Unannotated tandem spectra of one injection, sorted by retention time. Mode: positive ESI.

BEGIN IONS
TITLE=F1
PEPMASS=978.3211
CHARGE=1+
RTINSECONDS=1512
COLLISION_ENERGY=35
960.657 43
960.024 25
950.789 32
942.709 19
880.175 16
870.537 38
831.271 24
828.373 58
816.445 47
815.426 30
811.227 45
762.509 32
736.642 100
686.653 37
685.095 17
667.534 31
369.101 25
351.164 40
END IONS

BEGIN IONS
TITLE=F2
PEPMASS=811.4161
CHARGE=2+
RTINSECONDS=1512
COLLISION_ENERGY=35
1222.647 8
1221.637 5
1165.531 11
1164.505 12
1066.536 6
1065.477 5
801.820 6
793.338 7
788.983 8
788.240 15
737.507 28
736.661 100
723.483 6
722.749 13
680.998 12
680.159 52
666.532 9
665.785 5
END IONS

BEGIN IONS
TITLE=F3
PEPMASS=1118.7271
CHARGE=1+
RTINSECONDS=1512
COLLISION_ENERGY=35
1100.610 26
1090.433 20
1075.273 8
1069.060 87
1060.861 100
962.703 12
956.219 31
945.387 13
938.317 15
885.312 12
663.281 8
END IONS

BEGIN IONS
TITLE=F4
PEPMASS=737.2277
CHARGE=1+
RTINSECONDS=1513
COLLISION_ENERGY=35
574.334 1
369.037 100
351.060 13
315.341 1
291.076 2
207.189 11
END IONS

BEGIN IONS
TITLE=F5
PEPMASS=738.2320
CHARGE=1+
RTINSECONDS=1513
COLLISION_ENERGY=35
576.111 2
370.134 100
369.042 90
352.182 11
350.933 6
315.163 6
272.057 1
249.242 1
242.115 2
236.239 1
208.145 7
207.077 8
END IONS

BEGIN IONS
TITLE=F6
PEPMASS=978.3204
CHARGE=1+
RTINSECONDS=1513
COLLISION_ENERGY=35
960.008 14
959.123 11
946.303 13
942.329 10
935.137 12
903.684 11
859.739 77
855.097 40
820.721 26
816.269 14
813.979 15
737.962 11
737.078 52
677.665 19
659.534 18
658.832 23
646.391 15
369.079 100
END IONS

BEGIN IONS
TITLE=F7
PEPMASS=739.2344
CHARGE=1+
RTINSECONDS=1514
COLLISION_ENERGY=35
720.982 3
709.492 9
706.021 2
650.398 6
641.578 11
627.621 10
411.326 3
371.138 99
370.047 100
369.095 70
353.195 21
352.365 8
351.095 14
310.120 5
234.766 4
227.063 4
209.168 5
208.071 2
END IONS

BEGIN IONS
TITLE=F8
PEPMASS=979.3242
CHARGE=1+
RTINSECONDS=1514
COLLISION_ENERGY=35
962.359 76
961.332 25
947.171 31
881.513 19
873.705 100
867.747 33
866.659 53
817.457 36
815.769 59
798.375 29
778.850 37
754.637 54
738.240 91
662.345 56
652.976 60
598.498 53
END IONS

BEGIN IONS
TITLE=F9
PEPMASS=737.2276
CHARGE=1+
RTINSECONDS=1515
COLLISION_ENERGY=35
574.509 1
369.069 100
351.202 12
291.072 2
263.221 1
207.145 11
END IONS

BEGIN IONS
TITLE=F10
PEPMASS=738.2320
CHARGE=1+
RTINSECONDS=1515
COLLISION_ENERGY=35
720.087 1
716.121 2
702.060 2
683.104 3
585.934 3
575.541 3
536.085 2
370.163 100
369.039 86
352.018 14
350.922 13
343.048 2
292.055 3
290.993 3
277.099 1
230.974 2
208.043 4
207.199 14
END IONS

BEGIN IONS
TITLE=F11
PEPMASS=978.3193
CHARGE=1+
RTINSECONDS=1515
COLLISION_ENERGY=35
963.194 89
959.344 23
946.716 31
938.238 31
934.041 23
926.821 17
867.444 36
815.218 100
779.391 30
738.483 33
699.680 35
653.208 36
652.163 17
635.608 20
581.429 53
580.450 29
575.178 28
522.373 33
END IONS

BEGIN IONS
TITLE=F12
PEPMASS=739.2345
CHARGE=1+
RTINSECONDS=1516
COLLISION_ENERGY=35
721.555 3
598.822 2
577.041 7
533.100 3
504.163 3
455.341 5
375.212 2
371.245 100
370.162 68
369.107 55
353.161 8
350.881 4
333.188 10
282.980 4
269.283 5
261.328 6
209.245 6
207.151 9
END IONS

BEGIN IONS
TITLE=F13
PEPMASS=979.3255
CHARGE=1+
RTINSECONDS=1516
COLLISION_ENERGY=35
961.456 34
960.410 38
945.474 27
897.227 32
881.141 49
879.023 100
868.456 39
849.966 54
845.569 73
799.406 14
780.144 29
711.577 49
704.905 23
650.912 24
622.262 42
496.943 13
389.065 18
279.168 21
END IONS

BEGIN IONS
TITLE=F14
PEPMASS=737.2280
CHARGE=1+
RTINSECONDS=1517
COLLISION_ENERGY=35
700.938 1
574.874 1
369.072 100
351.117 13
333.254 1
291.126 2
207.138 12
END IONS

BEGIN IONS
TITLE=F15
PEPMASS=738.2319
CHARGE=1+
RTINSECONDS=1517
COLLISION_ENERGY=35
719.902 4
640.464 1
592.036 1
584.467 2
566.054 4
467.160 1
421.145 1
370.097 100
368.992 92
352.208 10
351.164 15
263.273 1
244.922 2
208.049 12
207.016 16
END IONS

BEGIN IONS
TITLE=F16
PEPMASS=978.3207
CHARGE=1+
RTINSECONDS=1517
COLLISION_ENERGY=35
960.459 31
959.309 24
945.060 48
942.727 18
941.219 28
931.944 34
926.992 33
898.529 32
816.481 54
798.668 21
795.025 25
792.008 18
775.565 50
736.987 28
736.349 100
669.168 16
655.213 16
599.384 20
END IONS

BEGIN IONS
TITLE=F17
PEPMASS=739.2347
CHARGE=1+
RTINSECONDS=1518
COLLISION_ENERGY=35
722.232 13
721.579 5
720.856 4
711.916 4
641.573 17
576.815 3
559.465 4
371.186 85
370.075 100
369.019 70
356.056 4
353.145 10
351.249 12
333.321 5
316.002 4
290.944 6
208.205 13
207.252 24
END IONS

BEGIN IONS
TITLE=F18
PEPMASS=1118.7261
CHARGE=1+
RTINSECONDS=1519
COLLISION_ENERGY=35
1100.720 25
956.352 79
955.662 34
905.584 100
827.103 29
780.660 48
651.324 80
339.146 16
END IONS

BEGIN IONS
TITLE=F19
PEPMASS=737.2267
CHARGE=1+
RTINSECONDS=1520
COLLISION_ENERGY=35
680.025 1
575.040 2
369.080 100
351.023 15
333.285 1
207.167 13
END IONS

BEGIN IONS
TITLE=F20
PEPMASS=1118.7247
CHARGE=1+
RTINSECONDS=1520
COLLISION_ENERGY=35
1100.237 13
1062.727 31
986.435 30
956.453 23
947.044 60
938.207 50
920.566 58
834.029 70
804.705 55
794.223 100
792.160 14
769.070 22
763.063 22
716.615 26
END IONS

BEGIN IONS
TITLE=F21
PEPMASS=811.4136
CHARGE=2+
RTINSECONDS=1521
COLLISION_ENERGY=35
1222.483 4
1221.573 4
1166.551 4
1165.541 9
1164.521 14
1066.448 4
1065.444 7
801.685 4
793.918 5
793.155 9
788.979 4
788.193 21
737.408 17
736.623 100
722.666 12
680.996 10
680.075 51
666.117 15
END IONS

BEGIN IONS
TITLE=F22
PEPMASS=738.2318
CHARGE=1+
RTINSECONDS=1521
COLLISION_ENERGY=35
720.061 2
697.555 2
681.384 5
663.973 4
640.326 2
608.967 1
575.793 2
574.745 2
566.343 2
558.353 2
432.210 2
370.125 94
369.010 100
352.127 11
351.140 9
247.270 2
208.144 8
207.107 13
END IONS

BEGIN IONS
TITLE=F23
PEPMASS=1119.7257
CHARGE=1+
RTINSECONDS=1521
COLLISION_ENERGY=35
1101.563 24
1091.678 50
1053.613 20
1047.021 32
1042.047 100
956.894 54
948.618 57
939.033 48
915.157 20
895.323 72
833.656 33
828.611 86
811.458 35
795.374 15
794.351 10
END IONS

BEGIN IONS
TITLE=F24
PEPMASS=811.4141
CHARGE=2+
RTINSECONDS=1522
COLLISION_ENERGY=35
1222.512 7
1221.537 5
1166.624 5
1165.539 14
1164.533 14
1066.509 7
1065.550 6
793.850 6
789.109 5
788.252 21
737.122 100
736.391 42
727.997 8
723.240 11
722.477 7
680.978 11
680.173 52
666.523 11
END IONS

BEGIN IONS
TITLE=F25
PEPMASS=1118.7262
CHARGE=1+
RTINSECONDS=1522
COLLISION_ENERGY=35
1100.182 20
1086.861 13
1054.527 30
1022.046 59
1002.091 36
991.401 100
956.335 38
920.348 23
809.209 46
675.732 100
604.351 49
END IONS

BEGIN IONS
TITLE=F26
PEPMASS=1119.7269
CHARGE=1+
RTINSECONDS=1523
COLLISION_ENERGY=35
1101.280 42
1092.638 38
1083.664 14
1076.877 13
1076.092 27
1055.205 19
948.637 39
947.367 11
901.523 14
810.381 100
794.118 9
END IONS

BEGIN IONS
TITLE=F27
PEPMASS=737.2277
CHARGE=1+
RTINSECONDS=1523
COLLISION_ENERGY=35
728.582 1
718.431 2
701.084 2
693.017 1
680.100 4
575.319 3
574.422 1
558.699 1
369.157 100
351.142 11
332.937 2
291.261 2
275.135 1
219.241 1
207.199 9
END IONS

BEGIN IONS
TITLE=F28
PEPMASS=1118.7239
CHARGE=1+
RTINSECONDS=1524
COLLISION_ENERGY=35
1100.319 100
1075.758 27
1064.559 41
1053.970 17
840.262 47
762.339 24
666.629 23
663.480 13
END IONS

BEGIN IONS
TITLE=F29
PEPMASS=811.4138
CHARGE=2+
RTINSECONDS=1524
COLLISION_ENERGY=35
1221.588 6
1165.555 18
1164.488 17
1066.481 6
1065.468 8
802.154 5
793.976 11
793.171 7
789.036 7
788.165 25
737.061 100
736.311 56
728.334 6
727.616 6
722.627 17
680.502 45
679.828 29
666.170 20
END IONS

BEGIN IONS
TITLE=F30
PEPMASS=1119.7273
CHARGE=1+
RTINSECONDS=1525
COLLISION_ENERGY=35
1101.272 24
1090.472 60
1087.633 36
1075.916 34
1033.292 34
972.036 53
957.306 68
933.128 47
922.705 47
919.328 100
836.030 73
782.609 46
751.463 31
722.868 53
686.750 54
683.546 30
587.048 31
372.997 50
END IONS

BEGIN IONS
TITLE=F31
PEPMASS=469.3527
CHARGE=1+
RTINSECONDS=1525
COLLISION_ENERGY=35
460.887 25
460.202 16
452.195 29
451.287 46
441.282 15
440.540 23
433.075 16
419.403 30
410.454 30
390.018 100
371.250 20
369.269 13
340.130 31
306.106 19
273.159 17
269.734 29
235.170 13
231.107 27
END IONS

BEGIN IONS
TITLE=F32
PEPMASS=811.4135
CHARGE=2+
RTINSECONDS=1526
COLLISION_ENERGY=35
1222.560 7
1221.599 7
1165.577 15
1164.546 19
1066.547 6
1065.474 10
802.130 6
794.032 6
793.275 9
788.502 20
787.800 14
737.004 100
736.309 70
722.651 17
681.059 10
680.103 70
666.986 6
666.236 17
END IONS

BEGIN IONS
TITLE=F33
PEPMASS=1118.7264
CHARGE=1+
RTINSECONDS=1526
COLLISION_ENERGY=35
1085.948 100
938.127 14
906.466 47
887.635 11
710.388 56
648.405 13
555.083 21
498.650 56
487.303 29
365.777 28
END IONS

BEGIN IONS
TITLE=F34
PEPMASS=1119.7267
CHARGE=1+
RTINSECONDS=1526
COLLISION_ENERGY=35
1101.560 100
1090.701 19
1083.558 9
1073.887 56
1008.711 37
957.292 54
904.100 66
895.078 62
884.196 48
875.151 24
758.308 42
752.342 32
568.923 96
521.243 39
511.173 69
508.156 57
END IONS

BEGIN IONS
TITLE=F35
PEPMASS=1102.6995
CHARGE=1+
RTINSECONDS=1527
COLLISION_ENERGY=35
1084.589 35
1083.695 6
1044.359 26
1043.403 5
989.478 6
971.503 10
893.417 6
892.506 11
666.384 100
665.266 79
648.233 20
647.266 16
607.331 9
504.276 7
487.158 6
486.224 19
485.322 20
339.328 6
END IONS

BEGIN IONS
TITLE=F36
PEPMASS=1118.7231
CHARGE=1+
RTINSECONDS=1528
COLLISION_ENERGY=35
1100.985 51
1100.163 52
1091.852 34
1054.131 27
1020.263 55
988.797 39
955.984 100
936.617 48
832.416 32
814.467 21
799.727 79
672.573 33
END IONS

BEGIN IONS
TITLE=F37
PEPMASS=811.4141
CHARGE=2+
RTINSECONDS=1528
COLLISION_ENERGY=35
1222.573 4
1221.582 4
1165.609 14
1164.567 12
1066.576 8
1065.469 6
801.810 5
794.168 5
793.299 8
789.103 4
788.255 22
737.487 17
736.670 100
727.818 4
722.696 12
680.937 9
680.125 48
666.155 13
END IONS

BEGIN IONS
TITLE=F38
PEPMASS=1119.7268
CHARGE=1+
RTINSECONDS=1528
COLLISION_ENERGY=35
1101.622 19
1100.873 46
1091.890 52
1087.036 100
1075.376 33
1004.996 44
957.427 35
938.219 41
925.931 30
828.068 31
826.363 74
810.407 51
804.102 8
728.425 13
703.373 81
636.030 79
575.072 38
485.352 56
END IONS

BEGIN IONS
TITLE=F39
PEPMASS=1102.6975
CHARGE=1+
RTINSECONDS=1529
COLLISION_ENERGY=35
1084.500 40
1083.561 14
1044.453 19
1043.416 10
971.388 5
970.420 5
893.378 6
892.419 13
891.500 6
666.322 73
665.258 100
648.336 19
647.314 32
608.309 7
607.274 9
486.248 16
485.293 24
339.264 7
END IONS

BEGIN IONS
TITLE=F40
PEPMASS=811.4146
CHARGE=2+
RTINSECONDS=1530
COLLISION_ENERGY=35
1222.560 4
1221.554 6
1165.551 11
1164.522 14
1066.586 5
1065.453 7
801.750 5
793.636 9
789.053 4
788.192 17
737.489 21
736.618 100
723.091 11
722.346 4
680.974 8
680.086 47
666.515 10
665.780 5
END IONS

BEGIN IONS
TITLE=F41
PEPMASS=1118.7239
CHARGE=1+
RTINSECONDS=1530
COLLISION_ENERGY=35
1054.154 100
980.057 13
956.131 30
924.157 38
893.120 69
794.306 84
703.265 27
612.313 36
589.542 52
579.383 54
END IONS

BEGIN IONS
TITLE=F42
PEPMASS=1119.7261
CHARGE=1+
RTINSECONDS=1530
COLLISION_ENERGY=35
1105.724 38
1100.836 100
1087.664 14
1083.609 17
1082.816 47
1069.266 16
1055.880 15
1045.512 22
962.804 28
915.221 34
894.549 27
825.579 16
734.418 34
702.150 28
635.364 24
535.263 14
485.270 47
376.082 15
END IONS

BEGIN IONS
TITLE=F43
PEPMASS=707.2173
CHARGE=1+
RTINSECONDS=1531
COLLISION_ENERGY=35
688.262 2
670.796 1
609.416 1
595.593 6
545.424 1
544.644 3
368.988 100
350.997 14
339.114 52
321.151 8
291.211 1
261.020 2
207.167 28
END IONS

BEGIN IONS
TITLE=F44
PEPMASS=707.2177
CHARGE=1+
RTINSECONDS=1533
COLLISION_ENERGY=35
595.406 2
545.170 2
544.454 2
368.972 100
351.077 13
339.090 54
321.190 9
291.135 1
263.110 1
207.096 36
END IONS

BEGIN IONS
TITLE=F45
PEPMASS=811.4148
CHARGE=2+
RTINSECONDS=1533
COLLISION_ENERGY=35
1222.533 6
1221.505 7
1165.559 11
1164.510 15
1066.465 5
1065.514 7
801.934 5
794.051 6
793.176 5
788.942 7
788.168 24
737.442 22
736.618 100
722.725 15
681.034 8
680.134 55
666.525 10
665.800 8
END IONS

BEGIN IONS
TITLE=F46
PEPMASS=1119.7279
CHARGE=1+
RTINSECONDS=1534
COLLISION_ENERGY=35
1101.452 28
1091.757 100
1075.551 25
1003.377 64
990.177 26
939.135 28
890.926 47
839.055 21
833.983 18
811.022 19
752.287 12
751.255 55
721.837 38
713.583 39
667.450 60
473.882 50
END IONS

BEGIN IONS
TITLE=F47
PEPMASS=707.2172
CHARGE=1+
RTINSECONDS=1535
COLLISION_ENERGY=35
688.991 2
595.516 3
545.349 1
544.343 2
368.976 100
351.024 15
339.134 58
332.968 1
321.147 7
291.022 1
261.166 1
207.144 37
END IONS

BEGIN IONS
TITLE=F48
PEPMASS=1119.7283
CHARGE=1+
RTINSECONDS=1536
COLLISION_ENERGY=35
1091.579 13
1082.884 14
1076.488 13
1063.427 31
1061.455 76
1008.589 25
999.809 31
972.188 40
956.362 69
942.597 61
810.120 73
751.238 100
737.066 46
719.616 17
654.698 56
575.197 36
569.297 9
END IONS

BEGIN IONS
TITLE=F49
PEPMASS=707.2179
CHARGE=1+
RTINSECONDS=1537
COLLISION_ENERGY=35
693.558 1
688.287 2
608.097 1
595.514 3
544.392 1
369.016 100
351.113 15
339.107 55
321.132 7
302.898 1
291.088 3
273.270 1
235.133 1
207.064 39
END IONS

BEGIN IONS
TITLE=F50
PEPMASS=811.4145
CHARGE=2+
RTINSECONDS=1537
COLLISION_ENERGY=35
1222.548 5
1221.513 5
1166.524 6
1165.539 15
1164.583 11
1066.561 6
1065.506 6
994.302 5
801.765 5
793.928 8
788.977 8
788.275 17
737.485 24
736.698 100
722.751 12
680.530 42
679.834 20
666.398 17
END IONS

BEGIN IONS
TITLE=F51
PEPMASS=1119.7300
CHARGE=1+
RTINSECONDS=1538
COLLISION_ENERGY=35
1103.318 53
1101.265 62
1011.792 16
962.887 31
910.560 44
881.299 69
760.445 40
751.063 100
733.322 22
677.535 56
606.259 24
501.361 35
405.470 63
391.045 23
END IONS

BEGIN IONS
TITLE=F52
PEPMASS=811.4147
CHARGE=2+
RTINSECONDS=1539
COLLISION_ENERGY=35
1222.629 6
1221.597 8
1166.499 6
1165.616 16
1164.544 15
1066.507 7
1065.511 9
794.017 10
793.221 7
788.591 19
787.921 10
737.010 100
736.250 49
728.059 8
722.722 19
680.563 46
679.872 30
666.206 21
END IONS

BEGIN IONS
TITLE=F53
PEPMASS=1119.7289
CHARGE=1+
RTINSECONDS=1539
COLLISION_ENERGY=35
1101.216 14
1073.817 18
1055.155 40
957.453 59
911.320 19
906.361 11
877.206 39
810.139 31
751.205 100
750.362 8
681.354 49
667.571 16
END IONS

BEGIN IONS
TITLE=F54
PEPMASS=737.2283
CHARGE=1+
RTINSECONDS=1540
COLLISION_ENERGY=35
680.133 3
665.231 1
657.542 1
574.648 2
369.082 100
351.067 12
303.157 1
207.084 11
END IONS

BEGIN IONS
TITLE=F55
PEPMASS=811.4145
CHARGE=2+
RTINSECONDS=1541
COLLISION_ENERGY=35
1222.598 5
1166.579 5
1165.549 17
1164.635 13
1066.523 6
1065.480 5
995.382 4
794.192 6
793.295 7
789.128 7
788.322 16
737.487 26
736.699 100
728.504 5
722.948 16
680.485 45
679.872 19
666.333 15
END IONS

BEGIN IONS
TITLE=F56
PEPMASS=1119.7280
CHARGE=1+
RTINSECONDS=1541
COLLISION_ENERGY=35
1091.831 11
1087.668 25
1021.134 7
1007.874 24
962.430 8
957.354 40
907.503 100
856.605 10
810.759 48
795.369 10
766.051 25
751.203 23
554.266 13
END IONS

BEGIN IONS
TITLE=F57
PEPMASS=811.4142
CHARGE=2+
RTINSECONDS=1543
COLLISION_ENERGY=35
1222.588 7
1221.569 4
1166.534 5
1165.546 15
1164.487 11
1066.492 7
1065.410 6
793.558 14
789.043 7
788.256 18
737.455 29
736.678 100
722.724 15
681.047 11
680.180 56
666.547 14
665.841 6
308.212 4
END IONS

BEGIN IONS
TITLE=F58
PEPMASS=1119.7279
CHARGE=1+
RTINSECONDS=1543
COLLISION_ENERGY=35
1092.609 18
1083.420 75
1078.730 58
1055.674 10
1037.294 100
1027.507 27
962.352 74
957.364 84
932.315 28
926.177 67
751.182 66
705.250 17
END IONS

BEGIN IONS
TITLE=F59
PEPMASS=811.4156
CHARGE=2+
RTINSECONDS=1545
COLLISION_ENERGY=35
1222.508 8
1221.590 5
1165.555 13
1164.480 11
1066.506 6
1065.626 6
801.927 6
794.183 7
793.356 5
788.922 7
788.266 18
737.489 29
736.692 100
723.087 12
680.891 10
680.141 48
666.461 11
665.840 5
END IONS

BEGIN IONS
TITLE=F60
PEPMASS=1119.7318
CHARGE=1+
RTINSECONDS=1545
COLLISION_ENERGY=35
1101.075 50
1100.363 13
1091.027 100
1087.542 26
1073.772 74
1071.054 17
1055.407 29
957.421 64
944.212 88
939.223 75
823.305 18
814.093 47
795.225 36
752.556 49
END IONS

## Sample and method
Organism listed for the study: Brassica oleracea var. capitata
Mass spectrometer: LTQ-FT (Thermo Fisher Scientific)
Sample: tissue: leaf; cultivar: K7-705; organism: Brassica oleracea var. capitata
Study: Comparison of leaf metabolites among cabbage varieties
